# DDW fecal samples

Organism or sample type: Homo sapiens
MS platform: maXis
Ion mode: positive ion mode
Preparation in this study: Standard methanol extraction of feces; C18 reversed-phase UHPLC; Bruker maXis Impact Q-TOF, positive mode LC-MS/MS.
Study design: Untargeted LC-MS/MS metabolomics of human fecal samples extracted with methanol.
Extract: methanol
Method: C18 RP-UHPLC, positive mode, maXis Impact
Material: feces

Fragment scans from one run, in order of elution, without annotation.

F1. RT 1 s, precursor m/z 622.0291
mz  RelativeIntensity
289.9442  1
331.9543  1
351.9609  1
393.9707  3
395.9679  1
413.9767  2
415.9725  2
455.9871  3
475.9935  3
477.9899  5
540.0054  13
541.0079  2
558.0168  5
622.0291  100

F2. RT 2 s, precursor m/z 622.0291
mz  RelativeIntensity
331.9543  1
351.9594  1
393.9697  2
413.9765  1
415.9714  2
455.9883  2
457.9841  1
475.9933  3
477.9888  4
540.0062  11
541.0095  1
558.0154  4
559.0189  1
622.0289  100

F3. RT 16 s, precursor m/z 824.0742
mz  RelativeIntensity
203.0527  100
204.0584  12
644.0092  38
645.0099  5

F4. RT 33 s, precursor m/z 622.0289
mz  RelativeIntensity
289.9426  1
331.9528  1
351.9591  1
393.9706  2
413.9773  2
415.9720  2
455.9876  2
457.9855  1
475.9938  3
477.9889  4
540.0061  11
541.0103  2
558.0178  4
622.0287  100

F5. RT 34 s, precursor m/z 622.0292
mz  RelativeIntensity
289.9422  1
331.9534  1
351.9594  1
353.9583  1
393.9714  3
413.9788  2
415.9728  2
455.9881  2
475.9945  3
477.9897  5
540.0067  11
541.0091  2
558.0178  4
622.0296  100

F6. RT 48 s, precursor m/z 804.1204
mz  RelativeIntensity
181.0837  19
183.0990  100
184.1055  12
622.0329  3
644.0141  12

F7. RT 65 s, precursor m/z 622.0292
mz  RelativeIntensity
289.9438  1
331.9527  1
351.9608  1
393.9711  3
413.9779  2
415.9718  2
455.9868  2
457.9816  1
475.9925  3
477.9879  4
540.0056  11
541.0081  1
558.0167  4
622.0285  100

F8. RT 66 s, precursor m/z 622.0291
mz  RelativeIntensity
289.9433  1
331.9539  1
351.9589  1
393.9709  2
413.9771  2
415.9715  2
455.9871  2
475.9938  3
477.9893  5
478.9839  1
540.0055  12
541.0103  2
558.0167  4
622.0287  100

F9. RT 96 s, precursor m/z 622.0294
mz  RelativeIntensity
289.9421  1
331.9529  2
351.9584  1
393.9699  3
413.9759  2
415.9714  2
455.9891  2
457.9837  1
475.9944  3
477.9893  5
540.0059  12
541.0083  2
558.0162  5
622.0289  100

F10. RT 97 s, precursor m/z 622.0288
mz  RelativeIntensity
289.9438  1
331.9542  1
351.9594  1
393.9705  2
413.9759  2
415.9739  2
455.9862  2
457.9821  1
475.9931  3
477.9892  5
540.0063  12
541.0087  2
558.0159  4
622.0287  100

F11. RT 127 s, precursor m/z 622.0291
mz  RelativeIntensity
289.9426  1
331.9525  1
351.9622  1
353.9558  1
393.9709  3
413.9773  2
415.9716  2
455.9877  2
475.9943  3
477.9888  5
540.0059  12
541.0086  1
558.0164  5
622.0288  100

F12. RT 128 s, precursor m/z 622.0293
mz  RelativeIntensity
289.9433  1
331.9515  1
351.9595  1
353.9554  1
393.9715  2
413.9749  2
415.9724  2
455.9875  2
475.9942  3
477.9893  5
540.0062  11
541.0078  1
558.0166  4
622.0289  100

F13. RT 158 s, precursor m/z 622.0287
mz  RelativeIntensity
329.9587  1
331.9530  1
351.9608  1
393.9707  3
413.9749  2
415.9713  2
455.9865  2
457.9819  1
475.9936  3
477.9892  5
540.0059  12
541.0085  1
558.0161  5
622.0286  100

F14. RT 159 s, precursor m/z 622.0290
mz  RelativeIntensity
331.9521  1
351.9615  1
353.9563  1
393.9704  3
413.9774  2
415.9735  2
455.9872  2
475.9928  3
477.9897  5
478.9885  1
540.0057  11
541.0072  2
558.0173  5
622.0289  100

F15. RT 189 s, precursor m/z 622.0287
mz  RelativeIntensity
289.9421  1
331.9531  1
351.9609  1
393.9707  3
413.9780  2
415.9721  2
455.9874  2
457.9845  1
475.9925  2
477.9892  4
540.0061  11
541.0102  2
558.0173  5
622.0295  100

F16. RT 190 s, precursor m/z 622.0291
mz  RelativeIntensity
289.9427  1
331.9537  1
351.9592  1
393.9703  2
413.9760  2
415.9731  2
455.9864  2
457.9853  1
475.9936  3
477.9889  5
540.0059  11
541.0108  1
558.0177  4
622.0288  100

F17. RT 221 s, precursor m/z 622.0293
mz  RelativeIntensity
289.9430  1
331.9537  1
351.9591  1
393.9702  3
413.9782  2
415.9736  2
455.9882  3
457.9837  1
475.9929  3
477.9894  5
540.0063  11
541.0087  1
558.0160  4
622.0291  100

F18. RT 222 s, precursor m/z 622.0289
mz  RelativeIntensity
289.9437  1
331.9526  2
351.9603  1
393.9707  3
413.9796  2
415.9729  2
455.9874  2
457.9820  1
475.9940  3
477.9894  5
540.0065  11
541.0087  1
558.0161  4
622.0290  100

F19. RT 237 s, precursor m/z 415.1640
mz  RelativeIntensity
171.0344  3
189.0438  7
201.0436  3
209.0489  8
227.0592  42
228.0602  2
245.0696  100
246.0732  13
263.0801  83
264.0815  9
265.0830  2
281.0885  3
415.1652  6

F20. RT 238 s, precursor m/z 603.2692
mz  RelativeIntensity
227.0589  11
245.0696  36
246.0727  5
263.0801  59
264.0829  7
281.0901  3
415.1643  100
416.1677  22
417.1702  3
433.1745  4

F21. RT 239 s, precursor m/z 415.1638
mz  RelativeIntensity
153.0228  3
171.0349  5
189.0454  4
209.0485  10
210.0548  3
227.0593  38
245.0693  100
246.0719  10
263.0800  83
264.0787  5
281.0951  3
415.1672  5

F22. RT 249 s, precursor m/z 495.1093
mz  RelativeIntensity
160.9905  15
179.0021  27
197.0118  45
215.0229  62
216.0258  6
249.0420  19
267.0538  84
268.0558  12
285.0200  13
285.0642  100
286.0678  11
303.0300  50
304.0310  6
305.0266  15

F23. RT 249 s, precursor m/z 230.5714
mz  RelativeIntensity
105.0332  94
106.0369  10
147.9815  8
149.0598  37
160.9905  34
165.9939  16
179.0011  68
180.0054  8
184.0049  23
197.0117  94
198.0148  14
202.0130  10
215.0221  100
216.0266  10

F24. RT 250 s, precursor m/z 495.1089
mz  RelativeIntensity
160.9894  16
179.0016  32
197.0119  56
215.0223  58
216.0265  5
233.0304  5
249.0424  16
267.0533  84
268.0587  11
285.0199  10
285.0644  100
286.0676  10
303.0310  30
305.0266  9

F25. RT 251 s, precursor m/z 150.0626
mz  RelativeIntensity
77.0384  12
81.0337  3
95.0511  6
105.0335  100
106.0397  10

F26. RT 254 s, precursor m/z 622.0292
mz  RelativeIntensity
289.9415  1
331.9538  1
351.9586  1
393.9707  2
413.9788  2
415.9733  2
455.9878  2
457.9818  1
475.9932  3
477.9891  5
540.0063  11
541.0091  2
558.0176  4
622.0291  100

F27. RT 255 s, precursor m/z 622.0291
mz  RelativeIntensity
289.9423  1
331.9529  1
351.9614  1
393.9702  3
413.9771  2
415.9718  2
455.9874  2
475.9940  3
477.9890  5
540.0062  12
541.0079  2
558.0173  4
559.0172  1
622.0290  100

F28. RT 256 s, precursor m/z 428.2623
mz  RelativeIntensity
155.0388  15
173.0482  40
178.9990  5
191.0588  85
192.0628  10
209.0693  100
210.0736  12
227.0799  7
289.1288  8
290.1343  3
307.1433  34
308.1485  5
315.1158  4

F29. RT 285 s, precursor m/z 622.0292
mz  RelativeIntensity
289.9432  1
331.9533  2
351.9602  1
393.9711  3
413.9773  2
415.9730  2
455.9873  2
457.9850  1
475.9938  3
477.9901  5
540.0065  11
541.0095  2
558.0176  4
622.0290  100

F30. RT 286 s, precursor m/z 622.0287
mz  RelativeIntensity
289.9454  1
331.9540  1
351.9599  1
393.9703  2
413.9781  2
415.9727  2
455.9865  3
457.9844  1
475.9927  3
477.9902  4
540.0056  11
541.0079  2
558.0173  4
622.0293  100

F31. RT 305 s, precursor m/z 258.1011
mz  RelativeIntensity
105.0336  41
112.9913  5
131.0019  8
160.9900  30
163.0747  12
179.0011  60
180.0051  5
184.0018  14
189.0432  6
197.0115  100
202.0166  7
215.0228  84
216.0275  6
233.0345  5

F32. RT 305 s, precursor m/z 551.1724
mz  RelativeIntensity
179.0004  23
197.0114  56
215.0217  61
295.0842  88
299.1763  36
300.1837  81
301.1841  16
313.0563  16
313.0966  100
331.0622  98
332.0683  14
333.0591  38
425.2665  14
549.3455  16

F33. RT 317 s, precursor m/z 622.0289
mz  RelativeIntensity
289.9438  1
331.9538  2
351.9603  1
353.9540  1
393.9703  2
413.9774  2
415.9724  2
455.9873  2
475.9928  3
477.9888  5
540.0056  12
541.0082  2
558.0161  4
622.0286  100

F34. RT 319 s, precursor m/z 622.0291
mz  RelativeIntensity
289.9434  1
331.9543  1
351.9606  1
393.9713  3
413.9762  2
415.9729  1
455.9875  2
457.9838  1
475.9923  3
477.9892  5
540.0056  12
541.0090  2
558.0163  4
622.0289  100

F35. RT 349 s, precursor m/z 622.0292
mz  RelativeIntensity
289.9406  1
331.9537  1
351.9594  1
393.9716  3
413.9759  2
415.9724  2
455.9884  2
457.9838  1
475.9943  3
477.9896  5
540.0062  12
541.0106  2
558.0165  5
622.0290  100

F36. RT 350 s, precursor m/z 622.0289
mz  RelativeIntensity
289.9438  1
331.9536  1
351.9575  1
393.9706  3
413.9775  2
415.9710  2
455.9880  2
457.9823  1
475.9936  3
477.9888  5
540.0066  11
541.0089  2
558.0170  4
622.0287  100

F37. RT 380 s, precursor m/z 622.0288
mz  RelativeIntensity
289.9412  1
331.9533  2
351.9614  1
353.9544  1
393.9716  3
413.9756  1
415.9718  2
455.9876  2
475.9938  3
477.9904  5
540.0062  13
541.0084  2
558.0167  5
622.0286  100

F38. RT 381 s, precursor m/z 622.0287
mz  RelativeIntensity
289.9418  1
331.9535  1
351.9585  1
393.9700  3
413.9759  2
415.9714  2
455.9875  2
457.9853  1
475.9951  3
477.9890  5
540.0060  11
541.0090  2
558.0161  4
622.0292  100

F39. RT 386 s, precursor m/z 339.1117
mz  RelativeIntensity
105.0325  12
149.0593  7
212.9841  4
238.9980  4
283.0248  5
337.1047  100
339.1143  4

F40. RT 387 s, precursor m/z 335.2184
mz  RelativeIntensity
105.0331  86
106.0365  9
149.0593  100
150.0625  29
160.9907  20
179.0015  36
197.0115  54
198.0138  4
215.0226  62
216.0251  7
233.0322  3
249.0438  3
267.0519  7
285.0646  8

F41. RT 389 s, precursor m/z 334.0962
mz  RelativeIntensity
105.0334  61
106.0363  5
149.0592  100
150.0631  10
160.9908  9
179.0010  16
197.0120  24
215.0220  25
267.0532  3
285.0640  3

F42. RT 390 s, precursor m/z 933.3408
mz  RelativeIntensity
451.0366  3
469.0484  13
470.0493  3
619.2247  100
620.2278  34
621.2278  11
622.2281  3
637.2367  8
638.2390  3

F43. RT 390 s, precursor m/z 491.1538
mz  RelativeIntensity
105.0330  49
149.0594  78
150.0633  10
179.0027  7
197.0113  12
215.0215  16
267.0532  8
285.0640  9
334.0962  100
335.0987  11
371.0789  18
389.0929  10
475.1070  42
476.1087  13

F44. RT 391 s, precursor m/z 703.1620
mz  RelativeIntensity
149.0595  6
197.0129  3
215.0234  4
267.0567  3
285.0649  7
371.0765  4
389.0449  22
390.0491  5
391.0449  8
407.0567  100
408.0600  19
409.0549  27
410.0601  5
411.0518  3

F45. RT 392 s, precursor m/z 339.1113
mz  RelativeIntensity
105.0334  12
149.0603  13
179.0046  3
215.0211  5
238.9949  3
337.1046  100
339.1113  3

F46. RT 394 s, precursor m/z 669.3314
mz  RelativeIntensity
337.1053  10
337.2082  3
339.2475  3
355.2158  18
356.2189  4
373.2260  100
374.2307  19
375.2307  2
391.2353  25
392.2445  6
669.3290  12

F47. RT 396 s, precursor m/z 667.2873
mz  RelativeIntensity
337.1050  100
338.1063  23
371.2107  5
373.2241  5
631.2601  16

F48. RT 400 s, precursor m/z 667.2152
mz  RelativeIntensity
233.0777  12
247.0835  4
261.1006  6
337.1042  100
337.2331  18
338.1077  19
338.2421  5
339.1064  3
339.2518  13
353.0998  10
355.2183  7
371.2104  5
373.2262  21
391.2403  6

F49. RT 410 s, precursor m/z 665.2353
mz  RelativeIntensity
337.1053  54
338.1083  17
351.1195  100
352.1239  20
353.1326  4

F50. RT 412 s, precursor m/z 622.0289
mz  RelativeIntensity
291.9377  1
331.9534  2
351.9601  1
353.9549  1
393.9708  3
413.9770  2
415.9712  2
455.9877  2
475.9925  3
477.9882  5
540.0054  12
541.0088  1
558.0171  5
622.0294  100

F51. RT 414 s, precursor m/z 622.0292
mz  RelativeIntensity
289.9427  1
331.9542  1
337.1050  1
351.9599  1
393.9708  2
413.9761  2
415.9728  2
455.9850  2
475.9932  3
477.9886  5
540.0060  11
541.0103  2
558.0171  4
622.0291  100

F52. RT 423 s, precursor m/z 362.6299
mz  RelativeIntensity
105.0332  100
106.0371  13
163.0750  61
164.0777  10
179.0016  11
197.0086  7
215.0224  22

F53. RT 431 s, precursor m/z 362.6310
mz  RelativeIntensity
105.0339  100
106.0370  8
160.9926  7
163.0757  60
164.0795  7
179.0018  15
197.0125  19
215.0238  27
216.0241  2
243.0993  3

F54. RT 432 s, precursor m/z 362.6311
mz  RelativeIntensity
105.0338  100
106.0376  12
160.9916  6
163.0760  57
164.0787  7
179.0026  14
197.0127  22
198.0153  2
215.0231  25
216.0274  3
243.0987  3
255.0551  2

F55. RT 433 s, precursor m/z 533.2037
mz  RelativeIntensity
105.0341  83
163.0760  100
164.0798  11
197.0130  12
215.0235  16
301.1099  27
362.1295  68
381.1037  23
399.1136  60
400.1171  16
503.1400  95
504.1433  29
521.1507  29
522.1532  10

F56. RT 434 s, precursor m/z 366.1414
mz  RelativeIntensity
105.0337  41
106.0375  3
163.0770  10
164.0782  4
243.0989  20
244.1019  3
366.1407  100

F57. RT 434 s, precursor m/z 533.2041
mz  RelativeIntensity
105.0341  94
163.0759  99
164.0793  12
197.0146  16
215.0236  18
301.1103  39
362.1294  77
381.1034  19
399.1131  72
400.1155  15
503.1400  100
504.1436  36
521.1512  27
522.1501  11

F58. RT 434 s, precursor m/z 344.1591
mz  RelativeIntensity
105.0339  100
106.0374  9
163.0758  92
164.0788  11

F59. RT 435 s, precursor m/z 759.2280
mz  RelativeIntensity
163.0766  8
215.0240  4
319.0491  5
381.1044  12
399.1138  46
400.1175  11
417.0803  26
418.0819  7
419.0764  8
421.2357  19
435.0910  100
436.0937  26
437.0881  35
438.0929  6

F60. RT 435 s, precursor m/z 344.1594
mz  RelativeIntensity
105.0339  100
106.0375  9
163.0758  87
164.0794  12
